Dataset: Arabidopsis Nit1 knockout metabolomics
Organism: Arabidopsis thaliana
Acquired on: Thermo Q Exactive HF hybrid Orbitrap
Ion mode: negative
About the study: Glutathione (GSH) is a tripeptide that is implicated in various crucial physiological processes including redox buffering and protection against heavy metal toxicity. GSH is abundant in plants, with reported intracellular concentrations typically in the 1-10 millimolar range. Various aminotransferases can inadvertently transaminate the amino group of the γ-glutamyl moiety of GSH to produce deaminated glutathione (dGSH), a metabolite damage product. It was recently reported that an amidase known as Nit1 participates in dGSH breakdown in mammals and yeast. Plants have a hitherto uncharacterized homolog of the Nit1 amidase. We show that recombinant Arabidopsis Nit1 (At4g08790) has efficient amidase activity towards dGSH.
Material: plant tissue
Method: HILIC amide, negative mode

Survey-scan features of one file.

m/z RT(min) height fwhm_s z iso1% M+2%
325.0778 6.35 4.8e5 15 1 13 -
531.1468 6.35 4.5e5 2 1 29 -
150.0411 6.37 3.8e5 3 - - -
139.9835 6.38 9.4e5 2 - - -
666.2449 6.38 5.8e5 2 1 34 -
427.1975 6.38 4.6e5 2 1 21 -
91.0024 6.39 1.8e6 14 - - -
481.0595 6.40 4.7e5 3 1 20 -
179.0554 6.40 3.8e5 13 - - -
112.9844 6.40 3.5e5 9 - - -
812.3200 6.40 3.0e5 3 1 47 -
423.0943 6.41 2.3e6 4 1 13 4
617.2626 6.41 7.5e5 4 1 36 -
112.9867 6.41 4.6e5 8 - - -
279.0270 6.41 3.1e5 12 - - -
236.0046 6.42 2.4e6 16 1 7 -
142.9975 6.42 1.5e6 16 - - -
335.1350 6.42 7.0e5 3 1 18 -
101.0232 6.42 4.9e5 9 - - -
228.0371 6.43 2.2e6 7 1 7 -
133.0495 6.43 1.7e6 18 - - -
100.9324 6.43 6.6e5 7 - - -
258.0619 6.43 6.3e5 3 1 11 -
100.0027 6.43 4.2e5 11 - - -
185.0309 6.43 4.1e5 8 - - -
804.2044 6.43 4.0e5 3 1 38 -
568.1173 6.43 2.5e5 4 1 21 -
609.1470 6.44 8.3e5 3 1 26 7
327.1299 6.44 3.0e5 3 1 14 -
672.1430 6.44 3.0e5 5 1 37 -
323.1349 6.45 2.1e6 2 1 15 3
351.1199 6.45 2.1e6 3 1 18 -
144.0292 6.45 1.8e6 3 1 5 -
500.1567 6.45 1.2e6 3 1 26 -
414.1157 6.45 9.9e5 3 1 16 -
336.0575 6.45 9.2e5 3 1 12 -
546.1769 6.45 9.2e5 2 1 25 -
384.1150 6.45 7.4e5 2 1 12 -
166.0171 6.45 6.1e5 3 - - -
375.2026 6.45 5.2e5 3 1 24 -
421.2083 6.45 5.1e5 3 1 19 -
658.2399 6.45 4.7e5 3 1 32 -
223.0972 6.45 4.0e5 4 1 16 -
379.1975 6.45 3.4e5 2 1 19 -
332.0627 6.45 3.2e5 10 1 14 -
85.0282 6.45 3.1e5 5 - - -
516.1758 6.45 2.9e5 3 - - -
277.1291 6.45 2.7e5 2 - - -
179.1070 6.45 2.6e5 4 - - -
100.0028 6.46 4.8e5 10 - - -
473.1667 6.46 3.0e5 2 1 24 -
71.0125 6.48 3.8e5 4 - - -
161.0446 6.50 3.5e6 10 1 6 1
112.9867 6.50 4.7e5 7 - - -
432.1006 6.50 3.9e5 2 1 15 -
252.1467 6.50 3.3e5 2 - - -
264.0878 6.50 3.3e5 3 1 15 -
353.0727 6.50 2.8e5 8 1 15 -
242.0153 6.50 2.6e5 16 - - -
369.0828 6.51 2.5e6 3 1 16 3
99.0076 6.51 1.2e6 2 - - -
100.9325 6.52 5.2e5 5 - - -
146.9649 6.53 6.0e5 5 - - -
343.0672 6.53 2.9e5 2 - - -
404.0693 6.53 2.8e5 2 - - -
247.0724 6.54 9.4e5 2 1 12 -
310.0683 6.54 2.8e5 2 - - -
182.0312 6.54 2.7e5 5 - - -
187.8603 6.55 8.5e5 6 - - -
189.8574 6.55 5.1e5 6 - - -
285.0617 6.56 1.4e6 4 1 15 -
255.8221 6.56 2.1e6 3 - - -
257.8192 6.56 1.9e6 3 - - -
259.8162 6.56 6.1e5 3 - - -
205.8392 6.57 8.0e5 2 - - -
215.8681 6.57 3.3e5 2 - - -
172.8416 6.57 2.8e5 2 - - -
174.8388 6.57 2.6e5 1 - - -
142.9975 6.58 2.4e6 2 - - -
96.9588 6.58 1.7e6 2 - - -
136.8905 6.58 1.1e6 3 - - -
572.0611 6.58 8.2e5 2 - - -
207.8363 6.58 7.0e5 2 - - -
132.8667 6.58 5.2e5 14 - - -
496.0961 6.58 4.6e5 2 1 25 -
320.9592 6.58 2.8e5 2 - - -
125.8720 6.58 2.5e5 2 - - -
351.1199 6.59 3.2e6 3 1 15 -
123.0258 6.59 9.1e5 3 - - -
71.0125 6.59 9.1e5 2 - - -
123.0287 6.59 4.6e5 3 - - -
717.2176 6.59 4.6e5 2 1 35 34
279.0510 6.59 4.1e5 2 - - -
492.3099 6.59 2.7e5 2 - - -
371.0986 6.59 2.7e5 2 - - -
550.0630 6.59 2.6e5 3 - - -
168.8354 6.59 2.5e5 4 - - -
256.0464 6.59 2.5e5 3 - - -
250.0941 6.59 7.0e5 3 - - -
275.0718 6.59 2.6e5 3 - - -
